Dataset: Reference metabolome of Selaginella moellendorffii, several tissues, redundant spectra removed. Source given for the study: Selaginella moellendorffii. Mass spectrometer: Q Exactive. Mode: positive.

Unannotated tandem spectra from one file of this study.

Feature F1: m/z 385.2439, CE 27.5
{119.019, 106}
{133.034, 25}
{269.196, 69}
{285.192, 134}
{287.207, 281}
{293.197, 194}
{311.207, 507}
{329.217, 352}
{367.230, 29}
{385.243, 999}

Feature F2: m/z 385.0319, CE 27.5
{98.976, 116}
{119.019, 68}
{243.019, 161}
{261.002, 35}
{261.031, 999}
{283.001, 38}
{284.001, 68}
{370.936, 42}
{379.936, 68}
{385.033, 245}

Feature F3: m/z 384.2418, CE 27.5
{160.076, 374}
{174.092, 54}
{186.092, 999}
{187.100, 310}
{202.111, 25}
{214.123, 53}
{215.118, 197}
{217.133, 78}
{218.141, 266}
{384.242, 567}

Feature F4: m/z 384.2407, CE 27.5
{160.076, 374}
{174.091, 38}
{186.091, 999}
{187.099, 294}
{202.111, 28}
{203.118, 25}
{215.118, 23}
{217.133, 96}
{218.141, 269}
{384.241, 643}

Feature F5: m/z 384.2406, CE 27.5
{160.076, 391}
{174.091, 73}
{186.091, 999}
{187.099, 261}
{202.110, 46}
{214.123, 185}
{215.118, 629}
{217.134, 97}
{218.141, 369}
{384.241, 594}

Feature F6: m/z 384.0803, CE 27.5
{78.255, 10}
{99.384, 12}
{111.165, 12}
{121.214, 12}
{125.991, 12}
{167.208, 12}
{384.082, 999}

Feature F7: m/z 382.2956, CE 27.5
{55.944, 193}
{57.301, 189}
{59.099, 168}
{64.622, 181}
{88.762, 195}
{101.867, 220}
{382.295, 999}

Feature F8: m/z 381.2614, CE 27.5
{59.491, 38}
{98.293, 44}
{103.131, 43}
{126.757, 48}
{134.601, 44}
{381.262, 999}

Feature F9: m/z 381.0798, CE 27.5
{52.943, 14}
{62.929, 13}
{236.150, 29}
{381.079, 999}

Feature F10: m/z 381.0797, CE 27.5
{65.075, 11}
{111.057, 12}
{342.396, 14}
{381.079, 999}

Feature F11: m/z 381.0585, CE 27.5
{83.960, 70}
{88.892, 78}
{121.040, 74}
{188.091, 78}
{381.057, 999}

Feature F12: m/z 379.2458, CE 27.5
{64.490, 12}
{73.916, 9}
{80.552, 10}
{89.437, 12}
{91.234, 10}
{147.462, 11}
{163.555, 11}
{327.431, 13}
{379.245, 999}

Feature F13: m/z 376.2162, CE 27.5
{87.045, 948}
{155.000, 80}
{169.016, 115}
{174.990, 143}
{185.011, 112}
{189.006, 226}
{317.179, 289}
{335.152, 999}
{335.190, 652}
{353.200, 175}

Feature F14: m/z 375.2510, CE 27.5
{96.987, 5}
{106.997, 5}
{147.116, 5}
{150.167, 5}
{201.783, 5}
{204.036, 5}
{244.209, 5}
{268.909, 5}
{375.251, 999}

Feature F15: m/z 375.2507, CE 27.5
{56.964, 5}
{336.294, 6}
{375.251, 999}

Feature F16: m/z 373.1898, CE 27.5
{81.071, 38}
{98.976, 119}
{116.986, 82}
{239.132, 39}
{255.127, 162}
{257.142, 999}
{273.137, 69}
{275.152, 347}
{299.153, 122}
{373.190, 663}

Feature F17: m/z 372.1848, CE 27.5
{237.043, 31}
{262.087, 26}
{280.098, 45}
{298.110, 17}
{319.225, 30}
{331.158, 367}
{337.238, 22}
{349.169, 999}
{367.180, 21}
{372.184, 50}

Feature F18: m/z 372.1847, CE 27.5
{199.064, 31}
{217.075, 26}
{237.042, 17}
{262.088, 21}
{280.096, 37}
{307.158, 18}
{331.158, 352}
{349.169, 999}
{367.181, 27}
{372.184, 50}

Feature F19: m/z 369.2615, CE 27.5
{67.055, 12}
{83.087, 11}
{244.236, 10}
{324.326, 35}
{333.390, 11}
{338.864, 11}
{369.262, 999}

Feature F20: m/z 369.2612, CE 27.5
{69.071, 9}
{104.049, 9}
{110.009, 10}
{114.092, 9}
{128.144, 9}
{142.857, 9}
{214.954, 10}
{232.965, 12}
{236.252, 10}
{369.261, 999}

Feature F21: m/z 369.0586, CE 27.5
{72.081, 138}
{85.029, 210}
{110.072, 102}
{128.075, 106}
{138.055, 160}
{223.047, 128}
{246.100, 111}
{275.007, 144}
{288.685, 101}
{369.057, 999}

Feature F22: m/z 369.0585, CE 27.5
{85.029, 184}
{235.967, 146}
{278.873, 160}
{369.059, 999}

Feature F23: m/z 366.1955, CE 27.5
{213.080, 111}
{243.090, 396}
{255.091, 81}
{257.106, 394}
{261.101, 160}
{273.101, 190}
{275.117, 146}
{325.169, 499}
{343.179, 999}
{361.189, 70}

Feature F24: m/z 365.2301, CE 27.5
{57.071, 18}
{70.066, 17}
{119.086, 20}
{249.967, 16}
{254.203, 17}
{265.140, 22}
{301.292, 26}
{303.298, 40}
{365.230, 999}

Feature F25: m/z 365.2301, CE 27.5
{365.230, 999}

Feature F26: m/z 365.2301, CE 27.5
{79.054, 7}
{107.086, 9}
{131.001, 8}
{177.054, 8}
{216.160, 9}
{349.789, 9}
{365.230, 999}

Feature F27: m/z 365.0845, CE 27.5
{50.008, 7}
{126.055, 8}
{138.055, 28}
{145.936, 7}
{221.030, 9}
{365.084, 999}

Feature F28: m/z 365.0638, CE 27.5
{55.067, 9}
{70.066, 11}
{72.082, 11}
{163.038, 14}
{193.050, 21}
{200.890, 11}
{220.095, 13}
{365.063, 999}

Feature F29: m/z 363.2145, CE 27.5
{81.070, 28}
{182.042, 23}
{363.214, 999}

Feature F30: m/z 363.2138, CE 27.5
{91.969, 13}
{129.927, 12}
{180.063, 13}
{363.214, 999}
